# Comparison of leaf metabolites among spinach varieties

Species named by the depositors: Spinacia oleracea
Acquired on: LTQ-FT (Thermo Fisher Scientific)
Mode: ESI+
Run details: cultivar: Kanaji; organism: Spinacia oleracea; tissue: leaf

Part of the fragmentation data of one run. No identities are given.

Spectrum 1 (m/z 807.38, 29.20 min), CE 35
mz[777.35] = 100
mz[608.52] = 69
mz[802.98] = 68
mz[788.77] = 60
mz[733.16] = 57
mz[789.43] = 55
mz[786.93] = 55
mz[637.25] = 54
mz[779.19] = 53
mz[559.43] = 46
mz[631.11] = 45
mz[372.61] = 41
mz[613.43] = 37
mz[745.27] = 36
mz[341.38] = 35
mz[737.85] = 28
mz[691.35] = 25
mz[627.41] = 24
mz[480.65] = 22
mz[796.73] = 22
mz[577.44] = 21
mz[743.07] = 19
mz[499.68] = 18
mz[683.41] = 17
mz[743.97] = 17
mz[708.37] = 16
mz[665.36] = 14
mz[595.46] = 10

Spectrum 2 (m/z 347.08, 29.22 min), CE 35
mz[332.05] = 100
mz[333.17] = 2

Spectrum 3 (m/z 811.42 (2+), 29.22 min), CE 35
mz[736.75] = 100
mz[680.18] = 48
mz[737.46] = 28
mz[722.90] = 16
mz[788.28] = 16
mz[666.45] = 16
mz[680.93] = 15
mz[1165.51] = 14
mz[1164.64] = 10
mz[1066.39] = 8
mz[793.76] = 6
mz[1222.55] = 6
mz[793.12] = 5
mz[1065.42] = 5
mz[1166.48] = 4
mz[789.00] = 4
mz[1221.58] = 4
mz[995.46] = 4
mz[728.45] = 3
mz[727.77] = 3
mz[994.49] = 3
mz[665.77] = 3
mz[1223.66] = 2
mz[538.34] = 2

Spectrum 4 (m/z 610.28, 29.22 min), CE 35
mz[449.19] = 100
mz[398.26] = 98
mz[448.24] = 49
mz[397.19] = 42
mz[578.30] = 31
mz[366.27] = 15
mz[195.10] = 13
mz[437.21] = 13
mz[436.31] = 10
mz[369.26] = 9
mz[365.18] = 7
mz[196.23] = 7
mz[236.20] = 6
mz[592.30] = 4
mz[368.24] = 4
mz[577.31] = 4
mz[435.40] = 4
mz[237.28] = 4
mz[593.34] = 3
mz[561.26] = 3
mz[174.20] = 3
mz[349.30] = 2
mz[381.22] = 2
mz[414.23] = 2

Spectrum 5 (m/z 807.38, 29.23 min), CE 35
mz[783.87] = 100
mz[771.21] = 89
mz[761.12] = 41
mz[490.34] = 36
mz[789.29] = 29
mz[645.05] = 21
mz[762.22] = 20
mz[706.48] = 17
mz[725.18] = 16
mz[775.31] = 16
mz[627.14] = 16
mz[595.35] = 14
mz[743.50] = 13
mz[578.35] = 13
mz[335.30] = 12
mz[477.50] = 12
mz[721.03] = 10
mz[435.54] = 10
mz[493.25] = 9
mz[427.34] = 9
mz[284.90] = 7
mz[763.26] = 6
mz[684.45] = 6
mz[492.04] = 5
mz[738.47] = 4
mz[391.01] = 3
mz[692.43] = 3

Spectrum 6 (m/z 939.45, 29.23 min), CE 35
mz[924.16] = 100
mz[877.51] = 62
mz[875.75] = 37
mz[542.30] = 36
mz[687.60] = 30
mz[720.31] = 20
mz[843.26] = 19
mz[791.01] = 12

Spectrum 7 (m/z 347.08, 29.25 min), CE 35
mz[332.07] = 100
mz[333.16] = 3

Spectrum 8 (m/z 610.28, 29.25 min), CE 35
mz[449.17] = 100
mz[398.26] = 91
mz[397.25] = 61
mz[448.21] = 59
mz[578.33] = 31
mz[195.10] = 15
mz[366.25] = 15
mz[436.26] = 10
mz[437.17] = 10
mz[369.28] = 10
mz[196.21] = 6
mz[365.21] = 6
mz[368.27] = 6
mz[236.12] = 5
mz[577.36] = 5
mz[592.15] = 4
mz[237.19] = 4
mz[593.23] = 4
mz[435.33] = 4
mz[174.16] = 3
mz[561.38] = 2
mz[337.22] = 2
mz[367.45] = 2
mz[405.26] = 2
mz[192.24] = 2

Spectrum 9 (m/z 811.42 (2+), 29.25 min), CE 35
mz[736.77] = 100
mz[680.33] = 67
mz[737.44] = 30
mz[788.44] = 24
mz[1165.51] = 17
mz[722.76] = 14
mz[666.20] = 13
mz[793.59] = 13
mz[1164.48] = 8
mz[1222.50] = 8
mz[1066.58] = 7
mz[1065.65] = 7
mz[666.97] = 6
mz[681.36] = 6
mz[1166.62] = 5
mz[1221.67] = 5
mz[995.42] = 4
mz[727.72] = 4
mz[728.39] = 4
mz[723.52] = 3
mz[1067.56] = 3
mz[308.39] = 2
mz[1223.61] = 2
mz[994.42] = 2
mz[457.13] = 2

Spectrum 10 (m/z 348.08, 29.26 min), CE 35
mz[333.12] = 100
mz[332.28] = 13

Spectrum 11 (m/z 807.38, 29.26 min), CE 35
mz[627.15] = 100
mz[775.17] = 83
mz[594.98] = 28
mz[685.46] = 21
mz[666.57] = 20
mz[724.41] = 18
mz[789.15] = 17
mz[721.32] = 17
mz[437.30] = 17
mz[731.03] = 15
mz[743.16] = 15
mz[613.32] = 14
mz[763.22] = 13
mz[789.94] = 12
mz[610.27] = 11
mz[460.30] = 11
mz[667.42] = 10
mz[449.21] = 10
mz[337.90] = 9
mz[325.12] = 9
mz[535.22] = 8
mz[631.21] = 8
mz[651.48] = 7
mz[775.89] = 7
mz[757.35] = 7
mz[678.13] = 7
mz[492.20] = 6
mz[749.54] = 6

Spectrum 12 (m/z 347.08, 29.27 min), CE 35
mz[332.05] = 100
mz[333.10] = 4

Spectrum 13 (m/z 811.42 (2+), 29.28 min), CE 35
mz[736.91] = 100
mz[680.24] = 41
mz[1165.53] = 14
mz[788.31] = 13
mz[666.42] = 12
mz[680.99] = 12
mz[722.77] = 9
mz[789.01] = 9
mz[793.65] = 8
mz[1222.52] = 8
mz[1164.58] = 7
mz[1066.56] = 5
mz[1065.59] = 5
mz[727.94] = 5
mz[1166.60] = 5
mz[737.89] = 4
mz[723.50] = 4
mz[995.46] = 4
mz[665.78] = 3
mz[1221.52] = 3
mz[994.56] = 2
mz[1223.55] = 2
mz[308.26] = 2

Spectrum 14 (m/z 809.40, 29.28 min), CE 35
mz[780.38] = 100
mz[781.40] = 51
mz[791.46] = 45
mz[760.36] = 24
mz[790.49] = 17
mz[493.28] = 15
mz[782.88] = 14
mz[680.19] = 13
mz[710.58] = 13
mz[776.05] = 12
mz[627.89] = 12
mz[596.35] = 9
mz[460.89] = 9
mz[742.86] = 9
mz[681.14] = 8
mz[595.48] = 7
mz[478.28] = 7
mz[667.91] = 7
mz[396.40] = 6
mz[477.39] = 6
mz[697.20] = 6
mz[607.51] = 6
mz[515.44] = 6
mz[574.22] = 5
mz[711.39] = 5
mz[685.78] = 5
mz[362.15] = 5
mz[368.15] = 5

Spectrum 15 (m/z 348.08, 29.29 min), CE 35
mz[333.08] = 100
mz[332.06] = 14
mz[334.19] = 2

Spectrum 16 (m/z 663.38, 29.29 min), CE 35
mz[645.20] = 100
mz[631.06] = 85
mz[332.32] = 60
mz[569.56] = 45
mz[549.60] = 43
mz[246.18] = 39
mz[417.16] = 38
mz[468.84] = 36
mz[507.61] = 33
mz[613.33] = 29
mz[423.12] = 26
mz[451.57] = 23
mz[327.56] = 22
mz[337.27] = 21
mz[505.91] = 21
mz[354.06] = 20
mz[628.29] = 20
mz[607.26] = 19
mz[359.14] = 19
mz[635.32] = 18
mz[493.77] = 16
mz[621.16] = 14
mz[640.91] = 12
mz[551.48] = 12
mz[319.44] = 12
mz[247.14] = 12
mz[574.62] = 10
mz[627.20] = 9

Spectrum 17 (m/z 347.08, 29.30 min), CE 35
mz[332.05] = 100
mz[333.10] = 2

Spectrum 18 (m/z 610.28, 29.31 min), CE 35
mz[398.24] = 100
mz[449.21] = 93
mz[448.20] = 86
mz[397.23] = 68
mz[578.26] = 41
mz[195.08] = 18
mz[366.22] = 15
mz[437.14] = 13
mz[436.14] = 12
mz[236.14] = 11
mz[577.24] = 10
mz[365.17] = 10
mz[368.25] = 9
mz[369.31] = 9
mz[196.13] = 5
mz[237.21] = 4
mz[592.15] = 4
mz[435.24] = 4
mz[224.18] = 4
mz[593.17] = 3
mz[174.19] = 3
mz[337.22] = 3
mz[434.15] = 3
mz[404.25] = 2
mz[561.23] = 2

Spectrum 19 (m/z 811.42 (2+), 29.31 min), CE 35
mz[736.77] = 100
mz[680.26] = 48
mz[737.46] = 29
mz[788.52] = 20
mz[1165.54] = 19
mz[722.94] = 19
mz[666.22] = 14
mz[680.92] = 13
mz[1222.61] = 9
mz[793.59] = 8
mz[1164.50] = 8
mz[1066.43] = 6
mz[727.69] = 5
mz[1065.54] = 5
mz[1166.67] = 5
mz[666.98] = 4
mz[794.21] = 4
mz[728.42] = 4
mz[1067.55] = 4
mz[671.55] = 3
mz[681.52] = 3
mz[308.25] = 3
mz[995.42] = 3
mz[1223.65] = 2
mz[1221.54] = 2
mz[780.42] = 2

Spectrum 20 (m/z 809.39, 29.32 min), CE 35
mz[780.47] = 100
mz[776.29] = 48
mz[680.45] = 46
mz[790.31] = 42
mz[791.37] = 39
mz[781.39] = 38
mz[627.96] = 28
mz[792.45] = 22
mz[596.11] = 22
mz[777.22] = 21
mz[629.19] = 17
mz[742.26] = 17
mz[736.02] = 16
mz[787.24] = 15
mz[681.38] = 15
mz[664.01] = 14
mz[760.10] = 14
mz[492.17] = 13
mz[597.40] = 13
mz[603.00] = 13
mz[727.92] = 13
mz[765.31] = 11
mz[758.29] = 11
mz[697.34] = 11
mz[665.94] = 10
mz[635.11] = 10
mz[747.95] = 10
mz[583.16] = 9

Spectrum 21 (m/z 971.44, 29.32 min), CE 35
mz[665.62] = 100
mz[820.65] = 89
mz[676.78] = 65
mz[667.36] = 64
mz[672.43] = 47
mz[749.62] = 38
mz[627.26] = 34
mz[894.65] = 31
mz[955.82] = 30
mz[900.78] = 30
mz[685.22] = 30
mz[892.94] = 29
mz[954.99] = 20
mz[493.13] = 19
mz[609.38] = 16
mz[794.92] = 10
mz[455.16] = 10
mz[812.17] = 8

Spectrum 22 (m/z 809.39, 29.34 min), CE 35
mz[780.45] = 100
mz[791.42] = 74
mz[760.78] = 39
mz[680.45] = 35
mz[781.51] = 33
mz[790.34] = 30
mz[776.33] = 24
mz[596.18] = 20
mz[627.96] = 19
mz[792.45] = 15
mz[698.31] = 14
mz[758.17] = 13
mz[491.75] = 11
mz[460.71] = 9
mz[763.54] = 9
mz[396.20] = 8
mz[362.13] = 7
mz[595.13] = 7
mz[682.55] = 7
mz[628.64] = 7
mz[368.36] = 7
mz[443.44] = 7
mz[587.30] = 7
mz[663.30] = 7
mz[492.44] = 6
mz[742.55] = 6
mz[493.19] = 6
mz[681.44] = 6

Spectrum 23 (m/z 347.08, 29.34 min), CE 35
mz[332.07] = 100
mz[333.20] = 2

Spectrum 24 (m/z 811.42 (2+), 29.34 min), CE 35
mz[736.72] = 100
mz[680.25] = 52
mz[737.46] = 35
mz[788.50] = 30
mz[1165.51] = 18
mz[666.35] = 15
mz[722.81] = 13
mz[680.90] = 12
mz[1164.68] = 11
mz[1066.45] = 9
mz[1222.65] = 8
mz[1166.49] = 7
mz[793.54] = 6
mz[1065.48] = 6
mz[794.30] = 5
mz[728.55] = 5
mz[727.80] = 5
mz[1221.64] = 5
mz[994.44] = 4
mz[723.54] = 4
mz[995.54] = 3
mz[308.25] = 3
mz[801.83] = 3
mz[665.74] = 3
mz[1223.63] = 3
mz[1359.69] = 2
mz[1067.55] = 2
mz[456.23] = 2

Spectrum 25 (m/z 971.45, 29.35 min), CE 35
mz[856.76] = 100
mz[894.44] = 81
mz[736.78] = 62
mz[953.60] = 57
mz[837.53] = 56
mz[735.59] = 56
mz[651.37] = 49
mz[773.13] = 44
mz[878.58] = 40
mz[930.29] = 37
mz[821.11] = 33
mz[447.36] = 30
mz[647.24] = 29
mz[598.34] = 29
mz[688.73] = 29
mz[814.16] = 28
mz[468.73] = 21
mz[757.11] = 19
mz[914.60] = 14
mz[292.25] = 7

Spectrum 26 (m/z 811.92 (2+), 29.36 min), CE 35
mz[737.15] = 100
mz[680.53] = 52
mz[788.98] = 22
mz[737.94] = 18
mz[666.81] = 14
mz[1166.55] = 13
mz[723.43] = 12
mz[1165.53] = 10
mz[681.39] = 9
mz[1223.50] = 6
mz[794.31] = 6
mz[1164.57] = 5
mz[1066.53] = 5
mz[722.63] = 5
mz[793.67] = 4
mz[802.70] = 4
mz[1067.50] = 4
mz[994.74] = 4
mz[1222.55] = 3
mz[728.37] = 3
mz[995.55] = 3
mz[728.99] = 3
mz[996.47] = 2
mz[1167.54] = 2
mz[672.34] = 2

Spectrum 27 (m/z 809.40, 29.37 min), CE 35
mz[780.48] = 100
mz[791.55] = 60
mz[781.45] = 35
mz[680.23] = 31
mz[628.01] = 26
mz[776.12] = 25
mz[761.24] = 18
mz[790.25] = 17
mz[492.23] = 16
mz[396.16] = 14
mz[742.44] = 13
mz[768.25] = 13
mz[699.17] = 12
mz[697.21] = 12
mz[792.36] = 11
mz[731.80] = 10
mz[552.26] = 9
mz[747.32] = 9
mz[681.29] = 9
mz[436.31] = 9
mz[759.24] = 8
mz[749.42] = 8
mz[779.88] = 8
mz[461.02] = 7
mz[371.32] = 7
mz[596.68] = 7
mz[706.36] = 7
mz[629.17] = 7

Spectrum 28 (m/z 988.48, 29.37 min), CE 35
mz[739.49] = 100
mz[826.00] = 87
mz[697.46] = 72
mz[979.22] = 61
mz[971.32] = 56
mz[791.13] = 46
mz[938.53] = 45
mz[686.93] = 42
mz[436.45] = 42
mz[715.04] = 34
mz[679.36] = 32
mz[379.10] = 32
mz[873.67] = 29
mz[354.30] = 24
mz[535.42] = 23
mz[751.29] = 21
mz[942.29] = 18

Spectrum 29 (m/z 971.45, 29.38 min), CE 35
mz[908.14] = 100
mz[837.43] = 71
mz[941.88] = 39
mz[846.03] = 24
mz[371.37] = 16
mz[909.53] = 15
mz[666.86] = 13
mz[953.32] = 12
mz[858.45] = 10
mz[820.89] = 8
mz[938.60] = 6

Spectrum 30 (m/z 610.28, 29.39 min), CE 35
mz[398.25] = 100
mz[449.22] = 97
mz[397.22] = 67
mz[448.25] = 66
mz[578.28] = 36
mz[195.14] = 18
mz[366.25] = 17
mz[437.09] = 14
mz[436.13] = 11
mz[369.29] = 10
mz[236.27] = 9
mz[365.16] = 8
mz[196.20] = 7
mz[368.21] = 7
mz[577.30] = 6
mz[592.24] = 5
mz[593.38] = 4
mz[337.14] = 4
mz[237.24] = 4
mz[435.18] = 3
mz[174.21] = 3
mz[414.19] = 3
mz[225.21] = 3
mz[192.16] = 2
mz[224.18] = 2
mz[404.19] = 2
mz[349.39] = 2
